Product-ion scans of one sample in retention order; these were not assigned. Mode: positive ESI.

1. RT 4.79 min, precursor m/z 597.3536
  595.3529:100
  335.2519:52
  227.1259:45
  121.1017:39
  579.3172:36
  143.0873:35
  440.2651:27
  595.3059:27
  105.0365:26
  123.0803:26

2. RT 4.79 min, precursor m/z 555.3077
  555.3138:100
  553.3315:33
  539.3624:25
  503.3396:18
  521.3453:18
  211.1349:17
  343.2292:17
  351.2532:16
  399.2379:15
  123.0479:15

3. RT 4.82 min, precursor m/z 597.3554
  595.3435:100
  597.3572:70
  288.2892:52
  163.0742:31
  227.1269:26
  335.2188:26
  368.1599:26
  365.1373:26
  171.0977:19
  177.1339:19

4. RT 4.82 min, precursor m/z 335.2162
  335.2159:100
  149.0565:17
  333.2071:15
  317.2071:14
  291.1855:11
  333.1613:11
  183.1429:9
  105.0341:8
  125.0984:8
  164.0794:8

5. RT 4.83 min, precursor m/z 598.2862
  598.2915:100
  125.0980:40
  595.3378:35
  288.2841:33
  163.0727:25
  269.1792:23
  596.3776:22
  547.3073:17
  596.3275:17
  175.0970:16

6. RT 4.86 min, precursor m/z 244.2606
  244.2626:100
  189.1156:11
  202.1026:8
  242.2913:8
  162.0561:7
  219.0835:6
  121.1017:6
  193.0980:6
  153.0876:6
  113.0573:6

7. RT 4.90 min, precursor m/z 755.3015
  755.3058:100
  105.0681:14
  195.1169:12
  117.0721:12
  211.1060:12
  267.1933:11
  131.0869:11
  575.2270:11
  614.2841:11
  395.1720:10

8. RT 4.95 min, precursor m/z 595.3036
  595.3076:100
  593.3231:17
  337.1060:11
  592.3317:8
  153.0899:6
  379.2206:6
  593.3810:6
  209.0789:6
  365.1328:6
  123.0809:6

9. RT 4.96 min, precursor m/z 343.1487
  163.0745:100
  105.0337:39
  164.0764:15
  283.1505:7
  291.1918:6
  313.2032:6
  106.0362:6
  168.0840:6
  305.1675:6
  305.2336:6

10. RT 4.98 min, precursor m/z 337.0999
  337.1035:100
  335.2182:23
  122.1035:7
  211.0683:5
  335.1750:5
  233.1597:4
  157.0877:4
  223.1006:4
  238.1179:4
  277.2268:4

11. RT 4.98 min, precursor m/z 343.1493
  163.0740:100
  105.0327:96
  164.0774:27
  106.0372:11
  341.2831:8
  133.0620:7
  217.0398:7
  183.1294:7
  266.1283:7
  127.1077:7

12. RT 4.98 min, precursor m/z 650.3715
  337.1028:100
  338.1070:27
  189.1099:13
  335.1688:13
  335.2168:12
  365.1336:12
  629.4491:12
  595.3504:11
  615.3407:11
  91.0563:10

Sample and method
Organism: Homo sapiens
Instrument: maXis
Sample: material: skin swab
Dataset: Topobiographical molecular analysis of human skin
